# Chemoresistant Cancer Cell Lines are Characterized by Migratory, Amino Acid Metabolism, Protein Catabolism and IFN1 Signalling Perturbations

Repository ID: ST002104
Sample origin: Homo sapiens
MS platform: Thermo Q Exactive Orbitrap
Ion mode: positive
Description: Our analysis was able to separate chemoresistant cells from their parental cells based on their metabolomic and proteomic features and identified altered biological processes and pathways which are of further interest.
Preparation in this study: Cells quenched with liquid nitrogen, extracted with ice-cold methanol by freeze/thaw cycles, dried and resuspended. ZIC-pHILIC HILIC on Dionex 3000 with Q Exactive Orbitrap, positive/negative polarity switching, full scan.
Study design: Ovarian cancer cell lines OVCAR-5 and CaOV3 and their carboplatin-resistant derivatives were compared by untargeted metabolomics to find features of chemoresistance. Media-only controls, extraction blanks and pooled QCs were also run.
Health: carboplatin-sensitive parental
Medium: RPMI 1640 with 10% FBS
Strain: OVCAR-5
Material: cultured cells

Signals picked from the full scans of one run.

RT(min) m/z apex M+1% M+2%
3.90 680.5750 8.9e5 - -
3.90 229.1807 6.8e5 - -
3.90 268.2121 6.3e5 - -
3.91 251.1854 2.9e6 - -
3.91 480.3098 1.3e6 - -
3.91 550.3871 9.1e5 - -
3.91 382.3006 8.9e5 - -
3.93 146.9849 2.1e6 - -
3.93 564.3590 1.6e6 - -
3.93 236.0738 7.8e5 - -
3.93 137.0711 6.4e5 - -
3.94 524.3706 2.9e6 - -
3.94 740.6057 1.7e6 - -
3.94 483.3640 1.5e6 - -
3.94 144.9605 1.5e6 - -
3.94 216.1959 8.1e5 - -
3.94 146.9598 7.2e5 - -
3.94 87.6231 7.2e5 - -
3.94 357.2991 6.8e5 - -
3.96 520.3335 2.3e6 - -
3.96 145.0052 7.3e5 - -
3.97 144.9726 1.2e6 - -
3.97 801.6184 1.1e6 - -
3.97 813.6842 9.1e5 - -
3.99 312.1259 1.0e6 - -
3.99 724.5271 6.9e5 - -
4.02 476.3062 3.2e6 - -
4.02 521.3378 8.5e5 - -
4.02 468.3095 7.7e5 - -
4.04 438.2981 9.1e5 - -
4.05 226.1801 3.6e6 - -
4.05 701.4180 1.0e6 - -
4.05 445.3358 6.7e5 - -
4.07 372.7509 1.7e6 - -
4.07 541.4283 8.2e5 - -
4.07 192.1384 7.8e5 - -
4.07 543.4789 7.5e5 - -
4.07 584.4698 7.5e5 - -
4.07 678.5041 6.9e5 - -
4.08 530.4227 2.0e6 - -
4.08 595.4563 1.4e6 - -
4.08 433.2840 8.0e5 - -
4.10 544.4749 2.6e6 42 -
4.10 331.1085 1.6e6 - -
4.10 412.3328 1.0e6 - -
4.10 822.6326 6.2e5 - -
4.11 642.6022 9.1e5 - -
4.11 375.2889 7.7e5 - -
4.11 354.1284 6.0e5 - -
4.13 370.7529 9.4e5 - -
4.13 724.5265 6.0e5 - -
4.13 447.3469 5.7e5 - -
4.14 429.3369 1.2e6 - -
4.14 523.4190 1.1e6 - -
4.14 570.4909 9.7e5 - -
4.14 405.3207 5.8e5 - -
4.16 588.4915 3.0e6 - -
4.16 413.3066 2.9e6 27 -
4.16 149.1326 2.2e6 - -
4.16 412.7824 1.4e6 - -
4.16 371.0482 1.3e6 - -
4.16 503.7141 1.1e6 - -
4.17 432.2803 3.8e6 - -
4.17 374.7493 1.1e6 - -
4.17 572.5051 9.1e5 - -
4.17 307.1114 7.8e5 - -
4.17 596.4601 6.6e5 - -
4.17 597.6381 6.1e5 - -
4.19 448.3448 1.9e6 - -
4.20 145.0277 6.4e5 - -
4.22 412.3093 8.0e5 - -
4.22 543.4791 7.8e5 - -
4.22 589.4946 6.8e5 - -
4.22 461.6836 5.8e5 - -
4.25 716.5592 7.9e5 - -
4.26 168.1465 1.1e6 - -
4.26 551.4505 7.4e5 - -
4.28 508.7066 1.1e6 - -
4.28 614.5194 6.7e5 - -
4.29 756.5509 6.5e5 - -
4.31 343.2955 1.0e6 - -
4.31 239.1278 6.0e5 - -
4.32 194.0970 1.1e6 - -
4.32 797.6232 7.7e5 - -
4.32 811.6011 6.0e5 - -
4.34 230.1750 2.0e6 - -
4.34 681.5196 1.4e6 - -
4.34 327.2010 8.3e5 - -
4.34 705.5247 7.9e5 - -
4.35 775.6452 1.5e6 - -
4.35 192.1021 1.1e6 - -
4.35 315.1741 9.3e5 - -
4.35 245.1857 7.5e5 - -
4.35 336.1807 7.2e5 - -
4.35 798.6334 6.6e5 - -
4.37 144.9621 1.7e6 - -
4.37 212.1646 9.5e5 - -
4.37 146.9599 8.3e5 - -
4.37 483.3646 7.5e5 - -
4.38 809.5852 8.4e5 - -
4.38 463.6830 6.3e5 - -
4.40 215.1279 1.8e6 - -
4.40 682.5734 1.1e6 - -
4.40 211.1440 8.8e5 - -
4.40 811.6687 6.1e5 - -
4.40 424.3628 5.9e5 - -
4.41 233.1383 3.5e6 - -
4.41 250.1647 2.3e6 - -
4.41 128.1071 2.0e6 - -
4.41 145.0016 1.7e6 - -
4.41 257.1496 1.6e6 - -
4.41 400.2440 1.6e6 - -
4.41 188.0741 9.2e5 - -
4.41 146.9896 8.9e5 - -
4.41 419.7725 7.2e5 - -
4.41 146.9645 6.8e5 - -
4.41 132.0114 6.1e5 - -
4.41 149.0599 6.1e5 - -
4.43 490.2863 1.4e6 - -
4.43 453.8454 1.2e6 - -
4.43 813.6841 8.5e5 - -
4.43 144.1021 7.0e5 - -
4.43 438.2010 6.9e5 - -
4.43 172.1333 5.7e5 - -
4.44 241.1540 6.8e5 - -
4.44 773.5070 5.9e5 - -
4.46 294.1104 1.2e6 - -
4.46 211.0966 6.5e5 - -
4.46 771.5045 5.9e5 - -
4.47 774.6398 3.2e6 - -
4.47 283.1751 2.8e6 - -
4.47 324.2202 2.1e6 - -
4.47 301.2049 1.7e6 - -
4.47 185.1284 1.7e6 - -
4.47 295.1116 1.4e6 - -
4.47 303.0770 1.1e6 - -
4.47 200.1282 1.1e6 - -
4.47 426.3214 7.8e5 - -
4.47 156.1383 7.5e5 - -
4.47 227.6771 6.2e5 - -
4.47 331.2026 6.0e5 - -
4.49 338.1168 3.7e6 - -
4.49 184.0606 3.2e6 - -
4.49 446.2596 2.2e6 - -
4.49 243.1972 1.8e6 - -
4.49 384.1682 1.8e6 - -
4.49 231.1702 1.5e6 - -
4.49 274.1080 1.2e6 - -
4.49 193.1436 1.2e6 - -
4.49 475.3254 9.0e5 - -
4.49 219.1130 8.6e5 - -
4.49 684.5710 8.3e5 - -
4.49 597.6386 7.1e5 - -
4.50 201.1124 3.9e6 - -
4.50 219.1227 3.5e6 - -
4.50 413.2882 2.9e6 - -
4.50 196.0969 2.0e6 - -
4.50 216.1594 1.9e6 - -
4.50 236.1493 1.7e6 - -
4.50 183.1018 1.5e6 - -
4.50 466.2013 1.4e6 - -
4.50 198.1492 1.1e6 - -
4.50 374.1704 1.1e6 - -
4.50 275.1422 1.1e6 - -
4.50 185.1174 1.1e6 - -
4.50 171.1016 9.2e5 - -
4.50 220.1000 8.7e5 - -
4.50 120.0809 8.4e5 - -
4.50 218.1389 7.5e5 - -
4.50 246.1337 6.8e5 - -
4.50 231.0795 5.9e5 - -
4.50 203.0916 5.8e5 - -
4.52 91.0544 3.6e6 - -
4.52 378.1768 3.3e6 - -
4.52 183.1379 3.3e6 - -
4.52 229.1548 3.2e6 - -
4.52 299.1059 2.9e6 - -
4.52 186.1126 2.8e6 - -
4.52 243.1336 2.7e6 - -
4.52 226.1073 2.6e6 - -
4.52 515.1697 2.5e6 - -
4.52 208.0969 2.3e6 - -
4.52 212.1490 2.2e6 - -
4.52 239.1388 2.2e6 - -
4.52 276.1806 2.1e6 - -
4.52 169.0860 2.0e6 - -
4.52 211.1078 1.8e6 - -
4.52 188.0920 1.8e6 - -
4.52 263.1391 1.6e6 - -
4.52 579.9691 1.5e6 - -
4.52 528.2029 1.5e6 - -
4.52 228.1230 1.3e6 - -
4.52 174.1127 1.2e6 - -
4.52 271.1656 1.2e6 - -
4.52 187.0968 1.2e6 - -
4.52 173.0809 1.1e6 - -
4.52 371.2654 1.1e6 - -
4.52 142.0863 1.1e6 - -
4.52 161.0809 1.1e6 - -
4.52 167.1067 1.1e6 - -
